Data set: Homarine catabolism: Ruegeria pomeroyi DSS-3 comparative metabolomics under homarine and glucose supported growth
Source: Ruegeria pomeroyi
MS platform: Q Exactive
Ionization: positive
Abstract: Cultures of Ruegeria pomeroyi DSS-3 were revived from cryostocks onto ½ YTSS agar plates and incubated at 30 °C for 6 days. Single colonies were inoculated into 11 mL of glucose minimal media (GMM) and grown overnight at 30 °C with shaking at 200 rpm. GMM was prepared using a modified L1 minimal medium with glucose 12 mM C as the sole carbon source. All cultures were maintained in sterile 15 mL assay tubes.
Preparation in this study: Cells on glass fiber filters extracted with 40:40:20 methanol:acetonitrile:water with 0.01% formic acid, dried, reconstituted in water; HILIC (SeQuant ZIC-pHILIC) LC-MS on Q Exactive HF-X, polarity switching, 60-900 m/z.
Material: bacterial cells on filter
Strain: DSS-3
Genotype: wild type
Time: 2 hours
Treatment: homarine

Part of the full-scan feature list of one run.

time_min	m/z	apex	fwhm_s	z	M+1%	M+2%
11.56	158.154	2.8e4	14	-	-	-
11.58	166.046	6.6e4	15	-	-	-
11.58	113.108	4.9e4	21	-	-	-
11.58	124.044	4.4e4	17	-	-	-
11.59	248.020	1.1e5	18	-	-	-
11.59	233.051	5.2e4	6	-	-	-
11.59	105.045	5.0e4	4	-	-	-
11.59	112.062	4.7e4	8	-	-	-
11.59	63.064	3.7e4	23	-	-	-
11.61	361.059	1.8e5	24	-	-	-
11.61	186.017	1.5e5	14	-	-	-
11.61	141.001	9.4e4	103	-	-	-
11.61	91.055	4.4e4	17	-	-	-
11.61	125.082	4.4e4	17	-	-	-
11.62	108.081	7.2e4	89	-	-	-
11.62	180.160	6.9e4	8	-	-	-
11.62	91.051	5.7e4	9	-	-	-
11.62	343.296	5.5e4	9	-	-	-
11.64	131.047	1.4e5	15	-	-	-
11.64	86.049	6.5e4	13	-	-	-
11.65	227.034	1.1e5	18	-	-	-
11.65	502.096	1.0e5	18	-	-	-
11.65	226.771	9.1e4	13	-	-	-
11.65	90.092	9.1e4	179	-	-	-
11.65	138.091	8.6e4	127	-	-	-
11.65	199.044	6.7e4	14	-	-	-
11.65	112.112	6.6e4	20	-	-	-
11.67	464.136	1.9e5	18	1	32	-
11.67	359.148	1.8e5	15	-	-	-
11.67	480.114	1.6e5	19	-	-	-
11.67	333.060	1.5e5	22	-	-	-
11.67	172.060	1.4e5	17	-	-	-
11.67	81.045	1.3e5	154	-	-	-
11.67	304.015	1.0e5	15	-	-	-
11.67	268.060	1.0e5	19	-	-	-
11.67	82.066	9.4e4	15	-	-	-
11.67	320.035	7.2e4	16	-	-	-
11.67	148.155	6.6e4	6	-	-	-
11.68	85.042	1.6e5	7	-	-	-
11.68	107.061	9.3e4	19	-	-	-
11.68	136.076	5.5e4	7	-	-	-
11.70	147.593	1.9e5	8	-	-	-
11.70	148.530	1.6e5	11	-	-	-
11.70	508.100	9.9e4	18	-	-	-
11.70	325.997	9.5e4	15	-	-	-
11.70	123.092	9.5e4	12	-	-	-
11.70	147.092	8.3e4	32	-	-	-
11.70	161.129	6.6e4	15	-	-	-
11.70	123.892	5.7e4	12	-	-	-
11.72	175.108	1.8e5	10	-	-	-
11.72	94.046	1.5e5	59	-	-	-
11.72	211.057	1.5e5	18	-	-	-
11.72	152.047	8.3e4	26	-	-	-
11.72	123.847	5.1e4	7	-	-	-
11.73	97.992	1.6e5	9	-	-	-
11.73	88.076	1.6e5	165	-	-	-
11.73	611.189	8.1e4	15	-	-	-
11.73	91.051	5.4e4	44	-	-	-
11.73	73.077	5.3e4	20	-	-	-
11.73	361.047	5.0e4	10	-	-	-
11.73	112.087	4.8e4	7	-	-	-
11.75	319.081	9.4e4	7	-	-	-
11.76	298.053	1.5e5	13	-	-	-
11.76	318.085	1.1e5	22	-	-	-
11.76	95.086	4.9e4	4	-	-	-
11.78	501.214	1.0e5	5	-	-	-
11.78	141.074	9.0e4	9	-	-	-
11.78	60.067	6.5e4	6	-	-	-
11.78	161.107	6.3e4	86	-	-	-
11.78	252.144	5.1e4	5	-	-	-
11.78	249.108	3.5e4	6	-	-	-
11.80	241.080	3.7e4	6	-	-	-
11.80	146.093	3.5e4	9	-	-	-
11.81	546.182	1.5e5	8	-	-	-
11.81	395.118	5.8e4	8	-	-	-
11.81	301.132	3.6e4	9	-	-	-
11.81	341.062	3.5e4	4	-	-	-
11.83	731.303	9.1e4	10	-	-	-
11.83	693.221	3.8e4	6	-	-	-
11.84	588.234	1.9e5	9	1	10	-
11.84	524.186	1.3e5	9	-	-	-
11.84	392.116	1.2e5	13	-	-	-
11.84	233.038	9.0e4	9	-	-	-
11.84	313.143	5.3e4	253	-	-	-
11.84	170.118	3.9e4	310	-	-	-
11.84	354.059	2.6e4	10	-	-	-
11.84	141.047	2.1e4	20	-	-	-
11.84	111.081	2.0e4	33	-	-	-
11.86	337.153	1.2e5	10	-	-	-
11.86	151.070	8.5e4	13	-	-	-
11.86	375.139	7.0e4	10	-	-	-
11.86	89.042	6.4e4	10	-	-	-
11.86	169.058	5.2e4	22	-	-	-
11.86	186.107	3.6e4	9	-	-	-
11.86	279.159	2.9e4	16	-	-	-
11.86	232.004	2.7e4	15	-	-	-
11.86	568.163	2.7e4	7	-	-	-
11.86	730.298	2.5e4	7	-	-	-
11.88	133.059	7.7e4	12	-	-	-
11.88	102.046	6.7e4	11	-	-	-
11.88	261.121	6.0e4	58	-	-	-
11.88	169.080	5.2e4	9	-	-	-
11.88	214.006	4.1e4	15	-	-	-
11.88	87.045	2.1e4	9	-	-	-
11.88	188.128	1.7e4	172	-	-	-
11.89	355.164	5.1e4	13	-	-	-
11.89	117.066	4.5e4	22	-	-	-
11.89	430.195	3.8e4	6	-	-	-
11.89	84.912	3.0e4	11	-	-	-
11.89	154.123	2.3e4	9	-	-	-
11.89	744.129	2.1e4	7	-	-	-
11.89	230.248	2.0e4	35	-	-	-
11.89	348.070	1.8e4	16	-	-	-
11.89	162.096	1.8e4	39	-	-	-
11.91	180.062	3.2e4	10	-	-	-
11.91	175.123	2.9e4	174	-	-	-
11.91	434.137	2.2e4	7	-	-	-
11.91	233.915	2.1e4	39	-	-	-
11.91	722.146	1.8e4	9	-	-	-
11.91	185.128	1.7e4	12	-	-	-
11.92	363.036	5.8e4	10	-	-	-
11.92	399.128	4.7e4	9	-	-	-
11.92	93.074	2.8e4	15	-	-	-
11.92	344.014	2.7e4	8	-	-	-
11.92	352.259	2.4e4	29	-	-	-
11.92	332.162	1.7e4	35	-	-	-
11.92	315.301	1.7e4	8	-	-	-
11.92	134.097	1.6e4	87	-	-	-
11.94	367.992	6.8e4	11	-	-	-
11.94	256.166	1.7e4	145	-	-	-
11.95	112.062	3.0e4	19	-	-	-
11.95	389.973	2.4e4	7	-	-	-
11.95	488.201	2.4e4	11	-	-	-
11.95	302.019	2.1e4	9	-	-	-
11.95	235.913	2.1e4	17	-	-	-
11.95	181.012	2.1e4	13	-	-	-
11.95	143.154	2.0e4	103	-	-	-
11.95	532.165	2.0e4	6	-	-	-
11.95	142.080	1.7e4	5	-	-	-
11.97	181.048	1.9e4	7	-	-	-
11.98	120.056	1.7e4	19	-	-	-
12.00	325.049	2.7e4	16	-	-	-
12.00	280.103	1.9e4	15	-	-	-
12.00	121.076	1.8e4	8	-	-	-
12.00	259.148	1.7e4	24	-	-	-
12.00	254.001	1.7e4	5	-	-	-
12.02	142.050	1.3e5	11	-	-	-
12.02	141.000	6.3e4	37	-	-	-
12.02	303.067	2.3e4	14	-	-	-
12.02	347.044	1.7e4	16	-	-	-
12.04	60.058	1.7e5	14	-	-	-
12.04	114.055	1.4e5	11	-	-	-
12.04	205.082	1.1e5	24	-	-	-
12.04	88.040	9.6e4	15	-	-	-
12.04	226.011	9.5e4	10	-	-	-
12.04	204.087	3.2e4	16	-	-	-
12.04	233.113	3.1e4	16	-	-	-
12.04	178.071	2.5e4	13	-	-	-
12.04	288.015	1.9e4	10	-	-	-
12.04	179.162	1.9e4	111	-	-	-
12.04	138.055	1.6e4	16	-	-	-
12.05	232.019	6.1e4	12	-	-	-
12.05	199.991	3.9e4	15	-	-	-
12.05	170.045	3.3e4	8	-	-	-
12.05	74.024	3.2e4	16	-	-	-
12.05	212.022	2.4e4	15	-	-	-
12.05	197.041	2.4e4	13	-	-	-
12.05	186.185	1.7e4	24	-	-	-
12.05	191.111	1.6e4	56	-	-	-
12.07	178.009	1.7e5	16	-	-	-
12.07	183.027	4.3e4	9	-	-	-
12.07	238.067	3.7e4	17	-	-	-
12.07	116.035	2.8e4	12	-	-	-
12.07	205.009	2.6e4	9	-	-	-
12.07	193.983	2.5e4	15	-	-	-
12.07	254.045	2.5e4	15	-	-	-
12.07	210.058	1.8e4	27	-	-	-
12.07	324.046	1.8e4	11	-	-	-
12.08	176.139	4.8e4	142	-	-	-
12.08	219.023	4.1e4	14	-	-	-
12.08	161.019	2.3e4	11	-	-	-
12.08	217.989	2.0e4	12	-	-	-
12.08	157.061	1.6e4	10	-	-	-
12.10	130.086	4.6e4	19	-	-	-
12.10	351.961	2.1e4	14	-	-	-
12.10	289.052	1.9e4	12	-	-	-
12.10	366.109	1.7e4	14	-	-	-
12.12	316.188	5.1e4	108	-	-	-
12.15	278.995	5.1e4	115	-	-	-
12.15	164.056	3.0e4	10	-	-	-
12.15	140.011	2.0e4	20	-	-	-
12.15	193.095	1.9e4	42	-	-	-
12.17	335.064	1.2e5	18	1	17	-
12.18	198.085	1.6e5	12	1	8	-
12.18	250.178	2.7e4	105	-	-	-
12.18	258.109	2.3e4	11	-	-	-
12.18	294.972	1.9e4	10	-	-	-
12.18	303.119	1.8e4	11	-	-	-
12.20	198.037	5.5e4	10	-	-	-
12.20	173.021	3.0e4	14	-	-	-
12.20	214.059	2.1e4	9	-	-	-
12.22	320.083	4.9e4	12	-	-	-
12.22	339.115	3.0e4	10	-	-	-
12.22	314.075	2.6e4	11	-	-	-
12.23	98.985	4.2e4	16	-	-	-
12.23	342.065	2.3e4	9	-	-	-
12.23	320.071	2.2e4	7	-	-	-
12.25	97.085	2.1e4	93	-	-	-
12.25	195.003	2.0e4	15	-	-	-
12.30	228.998	1.8e4	11	-	-	-
12.31	236.072	3.0e4	111	-	-	-
12.33	227.082	1.2e5	10	-	-	-
12.33	311.057	3.5e4	6	-	-	-
12.33	248.030	3.4e4	13	-	-	-
12.33	265.041	2.8e4	11	-	-	-
12.33	246.156	2.8e4	21	-	-	-
12.33	252.046	2.3e4	123	-	-	-
12.33	186.055	1.9e4	9	-	-	-
12.33	202.033	1.8e4	12	-	-	-
12.33	264.007	1.8e4	8	-	-	-
12.33	223.057	1.7e4	7	-	-	-
12.33	229.079	1.7e4	13	-	-	-
12.34	226.048	9.7e4	11	1	17	21
12.34	189.005	9.3e4	11	-	-	-
12.34	330.089	4.3e4	8	-	-	-
12.34	182.997	2.3e4	10	-	-	-
12.34	222.023	2.3e4	8	-	-	-
12.34	382.002	1.8e4	10	-	-	-
12.36	98.061	5.6e4	14	-	-	-
12.36	243.059	4.7e4	12	-	-	-
12.36	162.998	3.3e4	9	-	-	-
12.38	105.043	1.2e5	38	-	-	-
12.38	116.071	7.5e4	16	-	-	-
12.38	608.089	2.1e4	12	-	-	-
12.41	213.976	3.8e4	11	-	-	-
12.41	214.057	1.9e4	9	-	-	-
12.41	293.031	1.6e4	10	-	-	-
12.43	195.013	6.4e4	10	-	-	-
12.43	124.007	2.3e4	10	-	-	-
12.43	258.009	2.3e4	8	-	-	-
12.43	232.969	2.2e4	9	-	-	-
12.43	277.097	2.1e4	60	-	-	-
12.45	216.995	1.0e5	11	-	-	-
12.45	127.025	8.0e4	11	-	-	-
12.45	138.091	6.5e4	19	-	-	-
12.45	190.057	3.0e4	12	-	-	-
12.46	170.012	8.8e4	11	-	-	-
12.46	277.053	3.4e4	10	-	-	-
12.48	172.024	2.8e4	10	-	-	-
12.48	238.977	1.9e4	10	-	-	-
12.49	190.993	1.5e5	10	-	-	-
12.49	251.051	4.3e4	8	-	-	-
12.49	267.029	1.6e4	8	-	-	-
12.51	235.093	6.4e4	13	-	-	-
12.51	278.903	5.0e4	105	-	-	-
12.51	212.975	4.0e4	9	-	-	-
12.51	271.999	2.1e4	6	-	-	-
12.53	206.967	2.5e4	9	-	-	-
12.53	257.074	1.8e4	10	-	-	-
12.54	232.007	2.0e4	11	-	-	-
12.54	273.033	1.7e4	9	-	-	-
12.58	277.140	5.1e4	11	-	-	-
12.58	400.888	2.3e4	40	-	-	-
12.58	356.881	1.9e4	41	-	-	-
12.64	60.058	1.9e5	42	-	-	-
12.64	141.000	5.0e4	4	-	-	-
12.66	205.082	1.8e4	12	-	-	-
12.68	461.129	8.3e4	14	-	-	-
12.68	417.126	7.5e4	14	1	19	17
12.68	573.080	2.3e4	15	-	-	-
12.69	376.142	1.9e5	13	-	-	-
12.69	731.303	5.9e4	9	-	-	-
12.69	141.000	5.5e4	19	-	-	-
12.69	433.103	3.5e4	10	-	-	-
12.69	379.150	3.5e4	12	-	-	-
12.69	337.153	2.0e4	11	-	-	-
12.69	374.195	1.7e4	10	-	-	-
12.69	263.124	1.7e4	13	-	-	-
12.71	393.120	1.4e5	11	-	-	-
12.71	399.128	9.0e4	14	-	-	-
12.71	371.187	8.3e4	11	-	-	-
12.71	434.138	5.2e4	14	-	-	-
12.71	82.014	3.8e4	59	-	-	-
12.71	726.347	2.0e4	11	-	-	-
12.71	375.139	1.8e4	9	-	-	-
12.71	417.156	1.7e4	15	-	-	-
12.73	418.160	1.3e5	13	1	17	14
12.73	588.234	3.0e4	10	-	-	-
12.73	439.108	2.6e4	14	-	-	-
12.73	392.116	2.3e4	11	-	-	-
12.74	483.110	3.3e4	15	-	-	-
12.74	477.104	2.1e4	14	-	-	-
12.76	140.959	3.2e4	99	-	-	-
12.77	138.091	6.4e4	22	-	-	-
12.77	428.037	2.5e4	24	-	-	-
12.82	106.053	2.4e4	66	-	-	-
12.84	324.059	2.4e4	17	-	-	-
12.86	291.119	1.2e5	11	1	14	-
12.87	300.885	2.0e4	51	-	-	-
12.94	200.975	3.0e4	10	-	-	-
12.94	259.951	2.2e4	59	-	-	-
12.94	220.007	1.9e4	10	-	-	-
12.96	106.053	2.2e4	5	-	-	-
12.97	178.993	7.8e4	10	-	-	-
12.99	60.067	3.2e4	116	-	-	-
12.99	283.019	3.2e4	17	-	-	-
13.00	109.029	2.7e4	13	-	-	-
13.00	106.053	1.9e4	14	-	-	-
13.02	166.071	2.5e4	136	-	-	-
13.06	198.950	3.3e4	68	-	-	-
13.06	528.066	1.8e4	15	-	-	-
13.07	506.101	7.3e4	17	1	18	-
13.07	161.999	3.5e4	64	-	-	-
13.09	486.112	2.8e4	11	-	-	-
13.09	528.082	2.7e4	11	-	-	-
13.12	60.058	1.7e5	6	-	-	-
13.14	197.122	4.1e4	50	-	-	-
13.14	137.116	2.3e4	101	-	-	-
13.15	427.095	4.4e4	17	-	-	-
13.17	165.071	6.7e4	143	-	-	-
13.17	138.091	6.0e4	8	-	-	-
13.19	163.033	8.1e4	82	-	-	-
13.19	218.937	3.5e4	78	-	-	-
13.19	187.945	1.7e4	57	-	-	-
13.21	313.029	3.2e4	13	-	-	-
13.21	273.037	2.3e4	17	-	-	-
13.22	143.049	4.3e4	127	-	-	-
13.22	219.005	3.4e4	14	-	-	-
13.24	168.946	3.4e4	61	-	-	-
13.24	291.119	2.1e4	11	-	-	-
13.24	240.918	1.9e4	85	-	-	-
13.25	275.091	1.8e4	93	-	-	-
13.27	148.073	1.8e4	55	-	-	-
13.27	313.000	1.6e4	65	-	-	-
13.27	237.016	1.6e4	16	-	-	-
13.29	300.977	6.6e4	89	1	27	-
13.29	218.896	1.8e4	34	-	-	-
13.29	183.078	1.8e4	50	-	-	-
13.30	226.937	2.5e4	44	-	-	-
13.30	315.920	2.2e4	62	-	-	-
13.30	202.918	2.2e4	61	-	-	-
13.30	584.089	2.0e4	10	-	-	-
13.32	186.944	1.1e5	68	-	-	-
13.32	202.922	4.7e4	62	-	-	-
13.32	298.909	4.4e4	52	1	23	-
13.32	258.917	2.7e4	77	-	-	-
13.32	106.053	2.5e4	23	-	-	-
13.32	143.011	2.4e4	139	-	-	-
13.32	318.112	2.0e4	92	-	-	-
13.34	234.918	2.7e4	43	-	-	-
13.34	182.032	1.9e4	17	-	-	-
13.34	122.970	1.7e4	69	-	-	-
13.34	333.918	1.7e4	43	-	-	-
13.34	268.893	1.6e4	52	-	-	-
13.35	122.007	1.7e5	91	1	15	17
13.35	197.009	8.0e4	68	-	-	-
13.35	299.943	5.5e4	62	1	29	-
13.35	195.975	3.6e4	63	-	-	-
13.35	221.023	2.5e4	70	-	-	-
13.37	162.929	5.2e4	70	-	-	-
13.39	302.974	1.6e4	65	-	-	-
13.40	62.983	1.2e5	108	-	-	-
13.40	181.031	5.9e4	70	-	-	-
13.40	155.982	2.2e4	53	-	-	-
13.40	195.123	1.9e4	169	-	-	-
13.42	261.946	2.6e4	35	-	-	-
13.43	120.973	1.0e5	70	-	-	-
13.43	151.035	5.2e4	143	-	-	-
13.43	96.958	3.0e4	73	-	-	-
13.45	144.928	1.2e5	69	-	-	-
13.45	141.000	6.2e4	37	-	-	-
13.45	199.042	2.4e4	52	-	-	-
13.48	124.041	1.6e5	29	-	-	-
13.48	203.956	6.0e4	71	-	-	-
13.48	237.001	2.4e4	55	-	-	-
13.48	188.942	1.9e4	44	-	-	-
13.48	136.950	1.9e4	69	-	-	-
13.55	368.053	2.4e4	13	-	-	-
13.55	469.010	2.2e4	11	-	-	-
13.57	167.068	2.5e4	124	-	-	-
13.58	157.042	3.2e4	13	-	-	-
13.58	432.046	2.6e4	16	-	-	-
13.60	124.041	1.6e5	38	-	-	-
13.60	391.032	9.3e4	16	1	15	-
13.62	413.014	2.8e4	14	-	-	-
13.62	447.028	1.9e4	17	-	-	-
13.62	212.986	1.6e4	48	-	-	-
13.63	78.956	4.3e4	95	-	-	-
13.66	283.019	1.4e5	14	1	8	-
13.66	278.064	9.8e4	14	-	-	-
13.66	225.016	7.0e4	12	-	-	-
13.66	141.000	5.3e4	6	-	-	-
13.66	243.027	4.6e4	15	-	-	-
13.66	140.011	2.7e4	15	-	-	-
13.66	346.015	1.8e4	15	-	-	-
13.66	324.033	1.8e4	13	-	-	-
13.68	277.103	8.9e4	10	-	-	-
13.68	127.039	6.9e4	14	-	-	-
13.68	217.970	4.0e4	10	-	-	-
13.68	305.001	4.0e4	17	-	-	-
